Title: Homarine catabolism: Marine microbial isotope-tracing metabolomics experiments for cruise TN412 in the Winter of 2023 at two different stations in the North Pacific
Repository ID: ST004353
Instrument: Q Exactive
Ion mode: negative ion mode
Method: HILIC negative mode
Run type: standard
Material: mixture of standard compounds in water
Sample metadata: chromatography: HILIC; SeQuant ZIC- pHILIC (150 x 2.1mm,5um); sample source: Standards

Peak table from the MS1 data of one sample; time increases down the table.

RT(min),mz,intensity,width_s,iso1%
19.11,191.057,1.2e5,15,-
19.11,146.054,9.9e4,14,-
19.11,176.082,8.9e4,14,-
19.11,149.035,8.8e4,13,-
19.11,66.017,7.3e4,17,-
19.11,96.019,6.2e4,38,-
19.11,168.077,5.9e4,17,-
19.11,211.073,5.9e4,59,-
19.11,132.039,5.7e4,9,-
19.11,157.011,5.4e4,11,-
19.11,215.069,4.4e4,10,-
19.12,160.062,1.1e5,16,-
19.12,112.051,5.4e4,19,-
19.12,226.918,4.0e4,23,-
19.14,89.013,2.2e5,23,-
19.14,176.057,8.5e4,12,-
19.14,93.045,7.2e4,32,-
19.14,160.070,5.6e4,17,-
19.14,170.047,5.5e4,9,-
19.14,255.100,5.2e4,19,-
19.14,131.061,4.5e4,12,-
19.14,87.019,4.0e4,7,-
19.16,137.054,6.0e4,12,-
19.16,198.956,4.7e4,10,-
19.17,139.062,3.9e4,7,-
19.19,218.068,5.2e4,23,-
19.19,144.019,5.1e4,19,-
19.19,149.082,4.8e4,12,-
19.20,213.074,2.0e5,7,-
19.20,138.030,1.7e5,19,-
19.20,108.056,1.7e5,15,-
19.20,173.083,1.6e5,16,-
19.20,117.020,1.1e5,11,-
19.20,76.003,1.1e5,21,-
19.20,191.093,8.5e4,13,-
19.20,85.003,6.8e4,10,-
19.20,168.041,6.8e4,11,-
19.20,148.062,6.7e4,22,-
19.20,182.056,6.5e4,13,-
19.20,119.035,6.1e4,32,-
19.20,164.065,6.1e4,36,-
19.20,232.084,5.8e4,21,-
19.20,95.979,5.2e4,23,-
19.20,153.066,4.9e4,15,-
19.20,93.019,4.7e4,7,-
19.20,181.073,4.3e4,8,-
19.20,135.038,4.3e4,25,-
19.20,119.048,4.0e4,10,-
19.22,147.067,3.3e5,91,-
19.22,149.046,3.0e5,19,-
19.22,135.030,1.2e5,11,-
19.22,174.067,1.1e5,22,-
19.22,100.039,9.3e4,32,-
19.22,115.014,7.5e4,9,-
19.22,100.003,7.5e4,19,-
19.22,177.041,6.6e4,53,-
19.22,207.088,4.9e4,27,-
19.22,178.073,4.9e4,19,-
19.22,189.041,4.4e4,6,-
19.22,242.105,4.3e4,30,-
19.22,102.019,4.1e4,6,-
19.22,219.088,4.1e4,33,-
19.22,112.998,4.1e4,23,-
19.22,102.055,4.0e4,35,-
19.23,189.078,2.8e5,89,-
19.23,202.073,1.9e5,15,-
19.23,200.094,9.6e4,20,-
19.23,185.083,9.3e4,13,-
19.23,203.057,7.3e4,19,-
19.23,172.051,6.7e4,11,-
19.23,215.094,5.2e4,34,-
19.23,190.062,5.1e4,36,-
19.23,218.104,4.8e4,7,-
19.23,220.944,4.7e4,7,-
19.23,206.068,4.4e4,24,-
19.23,190.918,4.1e4,9,-
19.23,192.077,4.0e4,12,-
19.25,165.077,1.1e5,14,-
19.25,179.057,9.2e4,25,-
19.25,153.030,4.5e4,30,-
19.25,131.043,4.4e4,11,-
19.29,212.017,4.2e4,61,-
19.31,135.982,4.5e4,20,-
19.33,61.017,2.3e5,18,-
19.33,211.912,5.9e4,21,-
19.33,249.970,5.3e4,13,-
19.33,261.913,4.2e4,14,-
19.36,117.020,1.1e5,5,-
19.36,165.041,8.3e4,9,-
19.36,137.071,6.0e4,19,-
19.36,187.073,4.4e4,19,-
19.36,156.041,4.2e4,28,-
19.36,152.082,3.9e4,8,-
19.37,164.939,4.4e4,8,-
19.37,264.911,4.0e4,10,-
19.40,166.952,5.0e4,6,-
19.40,347.881,4.4e4,7,-
19.45,117.019,9.4e4,6,-
19.45,146.046,5.3e4,12,-
19.45,241.084,4.7e4,29,-
19.46,76.987,1.9e5,5,-
19.46,190.918,4.1e4,18,-
19.46,214.933,3.9e4,12,-
19.46,171.138,3.9e4,10,-
19.50,61.001,2.0e5,10,-
19.51,217.072,4.2e4,12,-
19.53,250.922,4.7e4,20,-
19.59,207.953,8.1e4,106,-
19.64,212.235,6.1e4,5,-
19.64,211.912,5.5e4,6,-
19.64,214.934,4.1e4,10,-
19.68,61.002,1.7e5,7,-
19.68,220.945,4.1e4,7,-
19.71,188.094,5.2e4,7,-
19.73,117.020,8.7e4,14,-
19.76,71.013,6.6e4,54,-
19.76,217.073,6.3e4,29,-
19.76,129.030,6.2e4,26,-
19.76,127.014,4.9e4,23,-
19.76,226.919,4.3e4,4,-
19.76,126.019,4.3e4,20,-
19.76,139.062,4.2e4,11,-
19.76,239.105,4.0e4,32,-
19.79,137.054,6.3e4,20,-
19.79,89.023,6.1e4,50,-
19.79,149.962,6.0e4,87,-
19.79,92.013,5.1e4,46,-
19.79,122.054,5.0e4,25,-
19.79,124.059,4.4e4,11,-
19.79,215.068,4.4e4,16,-
19.79,249.970,4.3e4,9,-
19.81,119.060,1.2e5,19,-
19.81,117.020,1.2e5,10,-
19.81,123.030,5.7e4,26,-
19.81,110.037,5.1e4,9,-
19.81,66.017,5.0e4,24,-
19.81,218.068,4.8e4,32,-
19.81,240.089,4.6e4,13,-
19.81,206.068,4.3e4,21,-
19.81,244.084,4.2e4,9,-
19.82,89.013,2.3e5,14,-
19.84,214.081,1.7e5,32,-
19.84,94.029,1.7e5,23,-
19.84,213.074,1.4e5,6,-
19.84,255.100,6.2e4,27,-
19.84,94.963,5.1e4,27,-
19.84,69.016,4.6e4,16,-
19.85,143.035,7.3e4,28,-
19.87,104.024,1.4e5,17,-
19.87,107.037,8.7e4,12,-
19.87,124.014,5.4e4,22,-
19.87,95.979,4.3e4,19,-
19.88,146.035,2.1e5,27,-
19.88,123.019,1.7e5,27,-
19.88,84.019,1.6e5,19,-
19.88,165.077,1.4e5,16,-
19.88,161.082,1.3e5,33,-
19.88,108.039,1.3e5,26,-
19.88,179.057,1.2e5,19,-
19.88,180.077,7.8e4,20,-
19.88,115.014,7.7e4,16,-
19.88,93.028,6.5e4,39,-
19.88,96.032,6.3e4,6,-
19.88,207.088,6.2e4,24,-
19.88,178.073,6.1e4,23,-
19.88,237.089,5.5e4,34,-
19.88,116.034,5.5e4,50,-
19.88,217.084,4.5e4,6,-
19.88,152.082,4.3e4,16,-
19.90,211.073,6.4e4,23,-
19.90,182.047,5.7e4,12,-
19.90,167.057,5.4e4,16,-
19.90,201.089,4.8e4,12,-
19.90,304.887,4.3e4,6,-
19.91,172.062,1.8e5,27,-
19.91,94.029,1.8e5,10,-
19.91,230.105,6.8e4,53,-
19.91,203.057,6.6e4,41,-
19.91,272.924,5.6e4,19,-
19.91,121.059,5.6e4,20,-
19.91,192.077,5.6e4,30,-
19.91,199.073,5.5e4,30,-
19.91,215.009,5.5e4,24,-
19.91,162.030,5.5e4,20,-
19.91,155.045,5.4e4,44,-
19.91,188.954,4.5e4,6,-
19.91,212.017,4.0e4,27,-
19.93,148.062,6.6e4,43,-
19.93,85.003,5.7e4,34,-
19.93,243.100,5.2e4,23,-
19.93,128.034,4.9e4,20,-
19.93,182.056,4.8e4,42,-
19.93,123.038,4.5e4,31,-
19.93,228.933,4.4e4,12,-
19.94,131.043,6.9e4,22,-
19.94,185.046,5.3e4,26,-
19.96,79.029,1.1e5,28,-
19.96,220.084,6.5e4,34,-
19.96,218.105,5.2e4,23,-
19.96,123.067,4.5e4,12,-
